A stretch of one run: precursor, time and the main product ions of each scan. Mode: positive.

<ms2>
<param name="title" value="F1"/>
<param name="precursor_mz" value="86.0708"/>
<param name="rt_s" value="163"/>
<mz>85.908</mz>
<h>100</h>
</ms2>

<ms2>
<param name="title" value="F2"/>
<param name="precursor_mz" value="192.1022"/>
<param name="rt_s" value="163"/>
<mz>91.056 105.068 121.089 122.039 133.065 136.046 147.028 149.045 150.088</mz>
<h>33 33 67 33 33 33 33 100 33</h>
</ms2>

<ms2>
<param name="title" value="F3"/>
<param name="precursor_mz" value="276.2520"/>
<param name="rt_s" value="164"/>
<mz>43.055 184.198</mz>
<h>33 100</h>
</ms2>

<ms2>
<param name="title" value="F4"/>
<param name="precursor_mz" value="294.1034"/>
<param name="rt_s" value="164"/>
<mz>59.059 99.021 113.035 114.061 136.059 162.080</mz>
<h>25 25 25 25 100 100</h>
</ms2>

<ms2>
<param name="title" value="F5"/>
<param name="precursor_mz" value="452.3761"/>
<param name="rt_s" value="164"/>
<mz>85.020 89.053 104.101 111.116 114.061 133.086 184.067 239.164 240.098 311.249</mz>
<h>25 25 25 25 25 100 25 25 25 25</h>
</ms2>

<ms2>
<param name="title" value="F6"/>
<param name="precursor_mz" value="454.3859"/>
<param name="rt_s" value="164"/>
<mz>44.048 60.077 85.031 114.067 133.087 144.101 184.068 313.263 395.296 395.315 436.340 454.381</mz>
<h>9 9 67 9 9 9 9 9 9 9 37 100</h>
</ms2>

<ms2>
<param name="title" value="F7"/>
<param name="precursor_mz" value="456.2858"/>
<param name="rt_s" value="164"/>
<mz>85.026 114.061 184.076 240.250 261.212 454.372 456.285</mz>
<h>67 33 67 67 33 33 100</h>
</ms2>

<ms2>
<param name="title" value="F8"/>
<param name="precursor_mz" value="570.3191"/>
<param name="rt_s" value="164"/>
<mz>89.061 104.113 133.084 146.971 177.108 184.068 371.208 371.230 550.350 550.380 570.317</mz>
<h>14 14 14 7 7 100 14 21 14 7 21</h>
</ms2>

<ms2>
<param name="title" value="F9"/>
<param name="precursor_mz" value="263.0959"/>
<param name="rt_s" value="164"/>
<mz>98.029 115.015 143.074 149.083 222.074 232.064 232.089 233.084</mz>
<h>33 33 33 33 33 33 100 33</h>
</ms2>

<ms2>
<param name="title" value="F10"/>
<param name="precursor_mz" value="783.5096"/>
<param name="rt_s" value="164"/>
<mz>184.072 600.493 666.445 666.493 701.592 724.428 724.488 725.559</mz>
<h>35 12 12 35 23 12 23 100</h>
</ms2>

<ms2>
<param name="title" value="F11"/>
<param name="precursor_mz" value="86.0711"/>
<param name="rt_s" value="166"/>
<mz>68.049</mz>
<h>100</h>
</ms2>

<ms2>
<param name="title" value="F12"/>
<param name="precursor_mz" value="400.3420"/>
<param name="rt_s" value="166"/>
<mz>57.031 60.083 71.087 83.082 85.026 95.086 109.102 136.062 144.105 239.240 239.255 341.266 400.346</mz>
<h>2 11 2 2 100 4 2 2 10 6 2 11 64</h>
</ms2>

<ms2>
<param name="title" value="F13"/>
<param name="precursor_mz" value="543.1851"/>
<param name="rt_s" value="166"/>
<mz>114.065 136.061 276.076 276.092 350.125 360.102 360.116 390.099 408.138 408.163 484.237 543.179 543.192</mz>
<h>12 80 12 6 12 6 6 6 100 18 6 12 18</h>
</ms2>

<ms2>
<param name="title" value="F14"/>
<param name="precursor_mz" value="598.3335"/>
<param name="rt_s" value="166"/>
<mz>59.073 112.893 114.061 177.108 184.066 211.203 222.095 268.081 268.095 282.106 327.096 327.114 327.124 354.143 396.190 439.197 440.190 440.211 482.266 487.210 487.238 552.213 552.253 552.273 598.338</mz>
<h>6 6 6 6 100 6 25 13 6 6 13 13 13 6 6 13 6 6 6 6 13 6 6 6 13</h>
</ms2>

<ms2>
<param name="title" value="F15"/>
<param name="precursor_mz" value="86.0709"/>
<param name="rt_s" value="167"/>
<mz>68.045</mz>
<h>100</h>
</ms2>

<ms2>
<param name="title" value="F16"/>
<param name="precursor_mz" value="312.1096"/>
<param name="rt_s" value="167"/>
<mz>57.031 59.045 69.030 73.024 97.028 114.064 119.029 136.061 141.039</mz>
<h>2 2 2 2 2 2 5 100 2</h>
</ms2>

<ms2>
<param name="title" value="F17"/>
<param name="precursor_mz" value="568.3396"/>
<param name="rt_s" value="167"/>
<mz>96.920 104.104 184.070 184.078 525.210 550.303 550.329 550.346 568.331</mz>
<h>10 52 66 100 10 10 31 10 52</h>
</ms2>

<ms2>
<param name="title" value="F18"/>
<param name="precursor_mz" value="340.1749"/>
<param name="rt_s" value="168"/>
<mz>73.032 88.077 106.086 114.058 114.067 114.079 118.089 218.115 236.120 248.137</mz>
<h>25 50 100 25 50 50 50 25 25 25</h>
</ms2>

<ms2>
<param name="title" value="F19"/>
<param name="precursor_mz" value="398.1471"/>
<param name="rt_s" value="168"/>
<mz>57.072 60.080 85.027 95.081 97.028 97.106 111.116 136.061 137.067 141.029 144.105 149.136 219.210 237.216 245.085 255.233 276.085 339.243 398.142</mz>
<h>3 7 88 3 6 3 3 100 3 3 4 3 4 3 3 3 3 3 7</h>
</ms2>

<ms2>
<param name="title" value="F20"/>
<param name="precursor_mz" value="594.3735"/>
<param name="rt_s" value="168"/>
<mz>184.074</mz>
<h>100</h>
</ms2>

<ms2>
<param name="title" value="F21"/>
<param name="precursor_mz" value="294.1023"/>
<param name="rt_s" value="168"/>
<mz>59.061 69.032 85.025 86.074 87.040 99.016 101.060 113.037 115.013 122.070 136.066 141.039 162.078</mz>
<h>3 6 3 3 3 6 3 9 6 3 100 3 18</h>
</ms2>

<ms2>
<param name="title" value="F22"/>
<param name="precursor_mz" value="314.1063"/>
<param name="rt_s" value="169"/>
<mz>57.030 70.066 106.088 114.065 118.076 122.989 136.062 138.051 179.011 182.077 200.121 218.123 251.070 258.223</mz>
<h>50 50 100 50 50 50 100 50 50 100 50 50 50 50</h>
</ms2>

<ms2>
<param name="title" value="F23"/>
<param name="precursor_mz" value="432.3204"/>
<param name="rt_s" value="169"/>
<mz>45.034 60.078 89.057 114.055 133.081 136.061 177.114 184.066 216.117 255.206 432.315</mz>
<h>33 33 67 33 33 100 33 67 33 33 67</h>
</ms2>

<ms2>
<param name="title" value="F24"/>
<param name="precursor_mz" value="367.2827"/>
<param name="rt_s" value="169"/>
<mz>69.075 81.067 95.082 95.092 97.104 121.094 136.056 179.037 218.119</mz>
<h>50 50 100 50 100 50 50 50 50</h>
</ms2>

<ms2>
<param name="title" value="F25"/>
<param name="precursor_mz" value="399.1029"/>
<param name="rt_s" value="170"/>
<mz>57.032 60.077 61.087 67.048 69.069 83.082 85.031 85.101 86.032 95.082 97.028 98.032 107.081 111.107 111.119 114.065 121.097 122.102 135.120 136.061 137.052 137.062 142.047 144.099 145.096 149.127 155.104 157.048 219.222 220.214 228.128 237.221 238.209 238.228 340.246 340.261</mz>
<h>3 10 5 3 3 3 100 3 20 8 3 3 3 3 3 3 3 3 3 31 8 13 3 5 3 3 3 3 8 3 3 5 3 3 5 5</h>
</ms2>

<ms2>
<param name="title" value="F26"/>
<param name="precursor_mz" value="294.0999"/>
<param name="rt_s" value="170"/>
<mz>73.027 99.023 101.043 113.038 136.064 141.031 162.078</mz>
<h>11 16 5 11 100 5 27</h>
</ms2>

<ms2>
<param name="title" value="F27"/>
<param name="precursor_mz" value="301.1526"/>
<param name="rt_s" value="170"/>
<mz>70.063 84.056 98.057 98.065 114.061 124.092 152.079 166.090 169.097 169.118</mz>
<h>50 75 25 25 25 50 25 25 25 100</h>
</ms2>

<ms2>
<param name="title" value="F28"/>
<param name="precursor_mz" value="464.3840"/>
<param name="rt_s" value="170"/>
<mz>44.045 85.034 86.096 86.100 98.918 112.889 124.992 136.061 167.130 184.070 208.056 215.165 292.284 292.313 339.261 343.012 398.307 398.327 398.346 446.299</mz>
<h>50 50 100 50 50 50 100 100 50 50 50 50 50 50 50 50 100 100 50 50</h>
</ms2>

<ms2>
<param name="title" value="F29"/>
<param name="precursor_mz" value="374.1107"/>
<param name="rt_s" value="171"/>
<mz>60.082 69.026 69.035 70.035 85.026 86.031 87.029 136.057 205.015 235.018 235.038 259.023 284.118 285.022 303.048</mz>
<h>25 25 75 25 100 75 25 75 25 25 25 50 25 25 25</h>
</ms2>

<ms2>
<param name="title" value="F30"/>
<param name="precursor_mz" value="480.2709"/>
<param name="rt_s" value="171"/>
<mz>60.074 60.083 67.052 71.083 86.098 95.092 97.096 104.104 111.113 112.895 124.997 136.061 166.058 181.027 184.080 240.097 339.238 339.254 339.290 462.332</mz>
<h>4 8 4 4 12 4 4 100 4 4 8 4 4 12 29 54 26 16 8 4</h>
</ms2>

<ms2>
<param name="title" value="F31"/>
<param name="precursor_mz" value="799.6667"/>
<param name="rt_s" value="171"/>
<mz>184.068 185.067 740.448 781.629 781.676 797.625 799.658</mz>
<h>100 6 3 3 3 3 66</h>
</ms2>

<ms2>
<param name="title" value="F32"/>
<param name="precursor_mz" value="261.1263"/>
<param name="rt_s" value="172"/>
<mz>74.007 76.022 81.067 82.941 99.023 100.110 112.112 114.068 115.063 116.005 116.044 130.049 131.048 141.067 158.103 162.016</mz>
<h>67 33 67 67 33 100 33 33 67 33 33 33 33 67 67 33</h>
</ms2>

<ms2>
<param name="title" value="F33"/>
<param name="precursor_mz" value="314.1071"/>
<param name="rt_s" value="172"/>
<mz>57.033 70.063 88.076 88.081 106.080 106.091 114.061 114.065 118.082 122.987 132.040 133.045 136.064 157.058 161.005 179.013 179.022 192.049 218.113 218.129 296.104</mz>
<h>50 100 100 50 50 50 50 100 100 50 100 50 100 50 50 100 50 50 100 50 50</h>
</ms2>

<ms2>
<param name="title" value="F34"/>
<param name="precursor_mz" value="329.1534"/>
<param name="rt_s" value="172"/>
<mz>71.048 86.983 93.066 94.060 96.913 98.980 107.086 109.099 125.045 133.098 151.109 158.060 192.145 211.032 226.114 226.127 240.073 241.067 268.263 269.041 286.076 286.100 329.155</mz>
<h>20 20 100 20 20 60 40 20 20 40 20 20 20 40 20 20 20 20 20 40 20 20 60</h>
</ms2>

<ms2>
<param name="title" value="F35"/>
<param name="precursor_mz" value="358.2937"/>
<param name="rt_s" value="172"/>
<mz>57.066 60.083 69.028 71.087 85.025 88.072 113.131 114.059 197.189 299.200 299.215 299.232</mz>
<h>6 12 6 12 100 6 6 6 6 6 12 6</h>
</ms2>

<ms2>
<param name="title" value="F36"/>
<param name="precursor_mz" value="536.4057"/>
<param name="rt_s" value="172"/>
<mz>86.096 104.103 104.111 147.070 184.066 184.083 240.099 258.098 264.141 281.043 281.062 326.956 341.026 414.997 415.025 503.123 518.359 522.341 522.360 536.404</mz>
<h>5 15 5 15 20 10 10 5 5 20 20 5 5 5 5 10 5 15 10 100</h>
</ms2>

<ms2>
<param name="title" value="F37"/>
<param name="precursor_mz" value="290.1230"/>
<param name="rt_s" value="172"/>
<mz>69.034 82.059 86.032 86.054 96.086 97.046 98.063 100.075 109.039 111.044 113.041 114.052 124.071 124.082 125.075 126.050 126.066 128.069 140.074 152.066 154.084 156.063 164.061 170.069 170.093 182.083 206.076 217.095 218.110 226.102 242.238 244.113 290.121</mz>
<h>3 3 3 3 3 3 5 5 3 3 3 3 8 3 3 3 5 3 5 3 5 3 3 3 3 3 3 5 3 8 3 100 13</h>
</ms2>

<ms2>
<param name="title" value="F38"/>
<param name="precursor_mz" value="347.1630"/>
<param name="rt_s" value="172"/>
<mz>69.068 85.999 97.002 109.096 109.106 112.901 116.007 133.102 137.085 137.102 151.055 154.122 154.129 169.063 169.077 177.063 177.080 184.135 186.140 195.070 195.086 212.113 212.127 244.131 244.168 294.004 297.123 298.095 298.127</mz>
<h>50 25 50 50 25 25 25 25 25 75 25 75 25 75 25 25 25 50 25 25 25 100 50 50 75 25 25 25 25</h>
</ms2>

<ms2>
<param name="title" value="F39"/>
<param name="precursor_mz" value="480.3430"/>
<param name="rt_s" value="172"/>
<mz>44.049 60.078 71.071 86.098 87.042 97.096 104.104 124.990 125.001 136.059 166.063 181.025 184.076 240.099 240.123 308.298 339.246 339.269 339.279 339.303 392.214 480.339</mz>
<h>2 2 2 15 2 2 70 2 6 3 5 11 10 15 3 2 11 3 8 3 2 100</h>
</ms2>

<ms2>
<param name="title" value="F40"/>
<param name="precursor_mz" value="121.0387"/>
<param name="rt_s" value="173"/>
<mz>66.037 78.985 93.047</mz>
<h>100 50 50</h>
</ms2>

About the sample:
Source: Homo sapiens
MS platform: ABI Sciex 6600 TripleTOF
Sample: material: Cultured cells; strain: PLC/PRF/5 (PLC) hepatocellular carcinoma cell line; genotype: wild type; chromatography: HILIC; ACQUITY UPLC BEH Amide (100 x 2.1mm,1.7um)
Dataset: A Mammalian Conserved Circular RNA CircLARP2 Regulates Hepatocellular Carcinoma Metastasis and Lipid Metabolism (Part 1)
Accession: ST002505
